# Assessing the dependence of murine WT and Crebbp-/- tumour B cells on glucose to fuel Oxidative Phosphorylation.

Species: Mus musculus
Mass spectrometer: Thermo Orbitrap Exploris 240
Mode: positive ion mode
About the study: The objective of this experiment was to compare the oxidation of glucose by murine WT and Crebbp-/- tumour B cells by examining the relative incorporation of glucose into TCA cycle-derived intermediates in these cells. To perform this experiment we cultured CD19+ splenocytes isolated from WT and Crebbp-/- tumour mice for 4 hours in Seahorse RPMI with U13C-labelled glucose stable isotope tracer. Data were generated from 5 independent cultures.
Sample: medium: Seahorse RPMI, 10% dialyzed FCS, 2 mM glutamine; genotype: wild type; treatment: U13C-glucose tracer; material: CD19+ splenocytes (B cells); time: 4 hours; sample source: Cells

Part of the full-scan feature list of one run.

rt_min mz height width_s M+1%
8.81 354.036 4.4e4 22 -
8.83 614.109 2.2e5 9 16
8.83 619.126 9.4e4 8 -
8.83 613.106 8.5e4 8 -
8.83 162.929 7.4e4 24 -
8.83 252.049 5.6e4 19 -
8.83 202.922 5.3e4 22 -
8.83 372.190 5.0e4 20 -
8.85 194.085 7.7e5 7 -
8.85 394.353 4.8e4 116 -
8.85 625.116 4.5e4 9 -
8.86 241.031 4.5e5 10 7
8.86 608.089 2.0e5 9 19
8.86 139.018 1.7e5 34 -
8.86 123.040 1.4e5 37 -
8.86 212.044 9.5e4 7 -
8.86 212.139 5.3e4 7 -
8.86 452.119 4.4e4 7 -
8.88 636.091 1.0e5 10 -
8.88 630.071 6.6e4 10 -
8.88 356.006 4.8e4 23 -
8.89 290.035 1.3e5 27 -
8.89 274.057 6.2e4 26 -
8.89 159.088 5.7e4 7 -
8.89 296.052 4.4e4 24 -
8.91 103.087 3.7e5 4 -
8.91 98.071 3.2e5 4 -
8.91 85.076 2.8e5 6 -
8.91 241.049 1.7e5 7 -
8.91 263.031 5.7e4 7 -
8.92 455.036 9.6e4 7 -
8.92 472.001 8.2e4 9 -
8.92 96.957 7.3e4 27 -
8.92 661.107 5.9e4 7 -
8.92 137.984 4.6e4 25 -
8.94 92.071 9.7e4 79 -
8.95 450.019 3.3e5 8 13
8.95 506.014 5.8e4 9 -
8.95 314.179 4.7e4 43 -
8.97 433.054 3.5e5 11 19
8.99 315.123 5.4e4 45 -
8.99 432.050 4.3e4 7 -
9.00 212.099 6.6e5 5 -
9.00 212.103 2.7e5 8 -
9.00 185.990 2.6e5 8 -
9.00 397.078 8.5e4 6 -
9.00 391.061 6.2e4 7 -
9.00 236.081 5.3e4 37 -
9.00 263.968 5.3e4 6 -
9.00 260.992 4.9e4 6 -
9.02 569.056 2.0e5 9 18
9.02 364.994 1.6e5 7 -
9.02 710.075 1.1e5 7 -
9.02 591.038 7.3e4 7 -
9.02 453.073 5.3e4 7 -
9.03 164.008 7.0e5 10 -
9.03 220.004 2.9e5 8 -
9.03 343.012 2.9e5 7 -
9.03 327.009 2.5e5 8 -
9.03 466.021 2.4e5 5 -
9.03 221.000 1.9e5 7 -
9.03 516.116 1.4e5 7 -
9.03 241.986 1.3e5 7 -
9.03 468.028 1.2e5 5 -
9.03 320.993 1.1e5 6 -
9.03 205.022 9.1e4 7 -
9.03 342.974 8.7e4 6 -
9.03 219.966 6.1e4 7 -
9.03 657.135 5.4e4 5 -
9.03 607.040 5.1e4 4 -
9.03 149.060 4.4e4 12 -
9.05 494.133 2.7e5 7 12
9.05 375.096 2.7e5 9 -
9.05 587.066 1.1e5 5 -
9.05 462.012 1.1e5 5 -
9.05 316.162 7.8e4 13 -
9.05 706.104 7.2e4 5 -
9.05 488.003 6.8e4 5 -
9.05 446.034 6.5e4 4 -
9.05 215.158 5.2e4 196 -
9.05 207.107 5.1e4 9 -
9.05 326.997 4.5e4 5 -
9.06 305.027 7.6e5 7 -
9.06 424.065 7.5e5 7 7
9.06 446.047 3.2e5 7 -
9.06 565.084 2.8e5 6 -
9.06 431.092 1.2e5 7 -
9.06 635.152 1.0e5 6 -
9.06 347.229 4.7e4 6 -
9.06 564.175 4.5e4 6 -
9.08 194.085 9.8e5 13 -
9.08 184.073 9.4e5 9 -
9.08 559.158 2.3e5 6 26
9.08 519.179 7.7e4 6 -
9.08 444.961 7.6e4 6 -
9.08 538.162 5.9e4 48 -
9.08 395.161 5.5e4 7 -
9.08 637.136 5.5e4 7 -
9.08 574.073 5.0e4 9 -
9.08 179.982 4.9e4 7 -
9.09 639.125 2.4e5 4 -
9.09 422.979 1.9e5 4 -
9.09 283.967 1.3e5 4 -
9.09 545.987 1.0e5 4 -
9.11 502.945 2.3e5 4 -
9.11 299.970 2.1e5 4 -
9.11 261.985 1.3e5 4 -
9.11 473.904 8.0e4 4 -
9.11 271.227 4.5e4 136 -
9.13 379.936 3.2e5 5 -
9.13 481.885 2.2e5 4 -
9.13 457.927 9.0e4 4 -
9.13 557.880 8.4e4 4 -
9.13 443.943 6.9e4 7 -
9.13 655.857 6.3e4 4 -
9.13 435.957 5.7e4 5 -
9.13 571.881 5.5e4 4 -
9.13 146.980 5.1e4 75 -
9.13 519.870 4.9e4 5 -
9.14 459.903 8.0e5 7 7
9.14 599.836 1.0e5 6 -
9.14 240.003 5.5e4 6 -
9.16 98.071 2.5e5 4 -
9.16 103.087 1.9e5 4 -
9.16 85.076 1.5e5 4 -
9.17 294.938 1.2e5 13 -
9.17 605.896 9.6e4 9 -
9.17 213.988 5.9e4 10 -
9.17 686.846 4.7e4 10 -
9.19 196.961 2.8e5 11 -
9.19 400.901 1.9e5 13 -
9.19 392.915 1.5e5 11 -
9.19 507.918 1.4e5 11 -
9.19 490.892 9.2e4 13 -
9.20 98.984 2.1e5 8 -
9.20 116.011 1.6e5 12 -
9.20 653.787 1.3e5 12 -
9.20 703.873 6.9e4 10 -
9.20 399.904 5.6e4 13 -
9.20 636.760 5.4e4 9 -
9.20 801.850 5.0e4 10 -
9.22 433.887 8.1e5 18 6
9.22 409.942 1.2e5 9 -
9.22 311.965 9.9e4 12 -
9.22 418.857 8.2e4 18 -
9.22 588.869 7.4e4 11 -
9.22 620.800 5.7e4 9 -
9.23 514.838 2.4e5 21 -
9.23 573.820 1.7e5 20 -
9.23 418.865 8.6e4 16 -
9.23 120.966 6.8e4 32 -
9.25 531.864 2.0e5 23 -
9.25 417.860 1.4e5 14 -
9.25 556.794 1.3e5 23 -
9.25 658.742 1.0e5 15 -
9.25 612.814 9.2e4 19 -
9.25 710.791 4.8e4 18 -
9.26 650.761 5.4e4 14 -
9.28 629.841 1.5e5 21 -
9.28 540.834 9.8e4 27 -
9.28 727.819 5.4e4 20 -
9.29 336.894 6.8e5 32 -
9.31 438.843 9.7e5 26 6
9.31 353.921 2.0e5 32 -
9.31 414.897 1.1e5 24 -
9.31 476.827 9.1e4 24 -
9.31 218.943 7.4e4 26 -
9.31 493.854 5.0e4 27 -
9.34 536.819 9.6e4 23 -
9.36 430.862 3.5e5 44 -
9.36 654.771 2.4e5 26 -
9.36 528.839 1.8e5 37 -
9.36 460.825 1.6e5 26 -
9.36 324.059 7.0e4 17 -
9.36 732.774 5.1e4 24 -
9.37 95.061 8.2e5 13 -
9.37 447.068 2.1e5 7 12
9.37 626.816 8.5e4 32 -
9.39 194.085 6.4e5 7 -
9.39 627.949 1.5e5 22 -
9.39 578.776 1.2e5 25 -
9.40 649.930 1.2e5 26 -
9.40 454.817 6.3e4 26 -
9.40 631.150 5.6e4 7 -
9.40 558.802 5.0e4 21 -
9.42 74.096 3.1e5 14 -
9.43 414.884 2.8e5 41 -
9.43 676.753 1.1e5 24 -
9.45 358.876 3.3e5 34 -
9.45 416.881 4.9e4 37 -
9.45 534.856 4.5e4 24 -
9.48 95.061 8.1e5 5 -
9.48 634.797 6.9e4 23 -
9.48 415.885 4.6e4 40 -
9.50 436.879 7.7e4 25 -
9.50 396.861 7.0e4 33 -
9.53 498.809 6.5e4 30 -
9.53 554.818 5.4e4 34 -
9.54 95.061 9.0e5 7 -
9.54 194.085 5.9e5 5 -
9.54 648.798 6.9e4 26 -
9.54 460.868 6.0e4 20 -
9.56 570.795 9.1e4 34 -
9.56 212.108 5.0e4 25 -
9.57 595.126 8.9e4 9 -
9.57 595.065 6.1e4 6 -
9.57 587.099 4.8e4 6 -
9.59 212.099 6.0e5 5 -
9.59 590.109 2.1e5 8 16
9.59 405.010 1.2e5 18 -
9.59 338.902 8.4e4 39 -
9.59 410.026 4.7e4 12 -
9.59 671.060 4.5e4 6 -
9.60 240.925 1.5e5 59 -
9.60 478.835 1.4e5 34 -
9.64 332.885 9.9e4 50 -
9.64 569.964 7.1e4 30 -
9.65 436.866 9.9e4 39 -
9.65 338.342 7.0e4 232 -
9.65 550.821 6.5e4 39 -
9.68 212.090 3.6e5 31 -
9.70 416.874 6.1e4 38 -
9.71 422.036 1.6e5 15 -
9.73 364.065 1.4e5 10 -
9.73 427.053 8.1e4 14 -
9.73 641.950 4.7e4 40 -
9.74 452.844 1.0e5 45 -
9.74 418.843 4.9e4 42 -
9.76 95.061 9.2e5 8 -
9.76 357.934 8.4e4 70 -
9.76 426.992 5.5e4 12 -
9.77 186.124 3.8e5 90 -
9.77 543.973 5.3e4 40 -
9.79 415.868 4.4e4 41 -
9.81 118.086 7.1e5 80 -
9.81 332.054 1.4e5 86 -
9.81 373.912 1.1e5 56 -
9.82 242.642 3.9e5 10 26
9.82 380.858 1.7e5 52 -
9.84 549.990 6.1e4 34 -
9.84 500.817 5.4e4 24 -
9.84 725.926 5.3e4 24 -
9.85 706.083 1.7e5 7 -
9.85 379.916 4.7e4 99 -
9.85 300.984 4.7e4 124 -
9.87 508.003 9.0e5 29 -
9.87 706.226 1.6e5 8 -
9.87 514.023 4.5e4 30 -
9.88 182.085 6.7e4 20 -
9.88 527.995 5.3e4 43 -
9.88 360.884 4.5e4 49 -
9.90 618.074 1.9e5 22 -
9.90 354.867 7.6e4 66 -
9.92 194.085 7.9e5 28 -
9.92 212.088 3.4e5 46 -
9.92 513.020 2.3e5 27 -
9.92 509.007 1.2e5 27 51
9.92 706.513 7.4e4 17 -
9.93 617.948 1.3e5 36 -
9.93 618.324 1.2e5 5 -
9.93 591.946 6.0e4 23 -
9.95 458.861 5.7e4 33 -
9.95 719.091 5.1e4 22 -
9.96 452.013 9.9e4 54 -
9.98 618.450 5.8e4 31 -
9.98 535.002 4.9e4 15 -
9.99 275.935 1.5e5 107 -
9.99 529.973 7.6e4 22 -
9.99 570.999 5.7e4 31 -
10.01 529.985 1.7e5 33 16
10.02 617.823 1.3e5 11 -
10.02 705.940 1.2e5 14 -
10.04 212.088 3.1e5 16 -
10.04 706.370 1.3e5 17 -
10.04 265.112 9.2e4 16 -
10.06 404.026 7.9e4 18 -
10.06 618.575 5.8e4 13 -
10.07 212.099 7.1e5 7 -
10.07 291.082 1.9e5 7 -
10.07 313.064 9.1e4 7 -
10.07 705.796 5.3e4 7 -
10.07 134.045 5.2e4 7 -
10.10 489.998 7.9e4 58 -
10.12 618.199 1.2e5 12 -
10.13 95.061 9.9e5 24 -
10.13 198.120 2.9e5 65 -
10.13 238.038 7.6e4 8 -
10.15 194.085 7.8e5 11 -
10.15 136.062 2.1e5 71 -
10.15 618.324 8.1e4 13 -
10.15 175.133 5.4e4 93 -
10.16 215.094 1.7e5 125 -
10.16 290.072 4.7e4 68 -
10.18 247.094 9.6e4 79 -
10.18 543.142 5.3e4 135 -
10.20 746.099 4.4e4 7 -
10.21 613.160 1.8e5 8 31
10.23 185.112 8.6e4 54 -
10.23 206.152 6.0e4 11 -
10.24 559.158 4.4e4 76 -
10.26 212.099 6.2e5 11 -
10.31 76.076 1.6e5 12 -
10.31 617.698 6.1e4 7 -
10.31 289.139 5.1e4 174 -
10.31 206.138 4.5e4 5 -
10.32 212.139 4.5e4 9 -
10.34 206.117 9.2e4 72 -
10.34 354.027 8.8e4 10 -
10.34 278.910 6.7e4 66 -
10.34 262.898 5.9e4 12 -
10.34 828.925 5.7e4 10 -
10.34 318.893 4.9e4 13 -
10.34 262.888 4.7e4 7 -
10.35 142.939 1.3e5 9 -
10.35 212.052 5.9e4 102 -
10.35 430.852 5.0e4 10 -
10.37 118.086 6.9e5 25 -
10.37 199.128 1.2e5 42 -
10.37 218.975 5.4e4 9 -
10.38 212.103 3.0e5 4 -
10.38 198.622 1.1e5 28 -
10.40 452.003 4.4e4 30 -
10.45 194.085 8.0e5 7 -
10.46 621.194 2.6e5 12 -
10.46 281.939 4.8e4 122 -
10.48 95.061 9.6e5 7 -
10.48 259.957 5.2e4 104 -
10.48 212.110 5.1e4 21 -
10.48 172.097 4.8e4 93 -
10.49 828.424 2.6e5 33 -
10.51 212.088 3.3e5 25 -
10.53 203.150 2.3e5 11 11
10.53 779.520 6.6e4 9 -
10.54 95.061 9.4e5 5 -
10.54 828.257 2.7e5 47 -
10.54 444.032 1.3e5 18 -
10.54 410.031 1.1e5 93 -
10.54 827.756 1.0e5 18 -
10.54 212.139 5.9e4 36 -
10.54 212.053 5.2e4 19 -
10.56 300.892 9.5e4 103 -
10.56 714.392 4.7e4 10 -
10.56 212.079 4.5e4 18 -
10.59 118.086 6.2e5 6 -
10.59 710.221 4.2e5 49 -
10.59 423.183 3.4e5 289 -
10.59 827.923 2.3e5 26 -
10.59 484.976 5.5e4 33 -
10.59 100.078 5.2e4 12 -
10.59 710.938 5.1e4 8 -
10.61 709.792 4.9e5 34 -
10.61 779.702 7.2e4 15 -
10.61 297.917 6.7e4 123 -
10.62 828.090 3.4e5 27 -
10.62 709.648 2.4e5 18 40
10.62 779.337 8.4e4 7 -
10.62 256.890 4.6e4 78 -
10.64 194.085 8.7e5 6 -
10.64 709.935 5.9e5 41 -
10.64 710.365 2.6e5 35 -
10.64 424.187 5.9e4 168 -
10.65 621.444 2.3e5 34 -
10.65 621.569 1.7e5 37 -
10.65 828.591 1.6e5 17 -
10.65 621.068 1.1e5 22 -
10.65 714.977 7.2e4 23 -
10.65 779.884 5.8e4 24 -
10.67 621.319 2.3e5 52 -
10.67 366.211 6.3e4 97 -
10.69 710.078 5.3e5 50 -
10.69 621.945 5.7e4 12 -
10.69 445.996 4.9e4 74 -
10.70 212.089 3.0e5 45 -
10.70 88.076 2.4e5 410 -
10.70 710.795 7.4e4 9 -
10.70 857.471 5.4e4 8 -
10.70 712.077 5.1e4 10 -
10.70 507.019 4.5e4 29 -
10.72 710.508 2.0e5 10 -
10.72 502.003 8.7e4 32 -
10.73 262.907 1.5e5 152 -
10.73 714.476 9.2e4 4 143
10.73 828.758 8.0e4 34 -
10.73 857.370 5.9e4 7 -
10.73 779.428 5.0e4 8 -
10.75 98.071 2.6e5 4 -
10.75 103.087 2.1e5 4 -
10.75 85.076 1.8e5 6 -
10.75 714.560 1.6e5 11 -
10.75 212.104 1.2e5 4 -
10.75 486.281 7.3e4 103 -
10.77 621.695 1.3e5 7 -
10.77 712.220 6.1e4 8 -
10.77 659.826 5.7e4 12 -
10.78 659.749 6.4e4 9 -
10.81 118.086 6.8e5 5 -
10.81 186.124 3.5e5 101 -
10.83 780.066 6.3e4 8 -
10.85 714.727 1.4e5 7 -
10.85 779.793 7.4e4 11 -
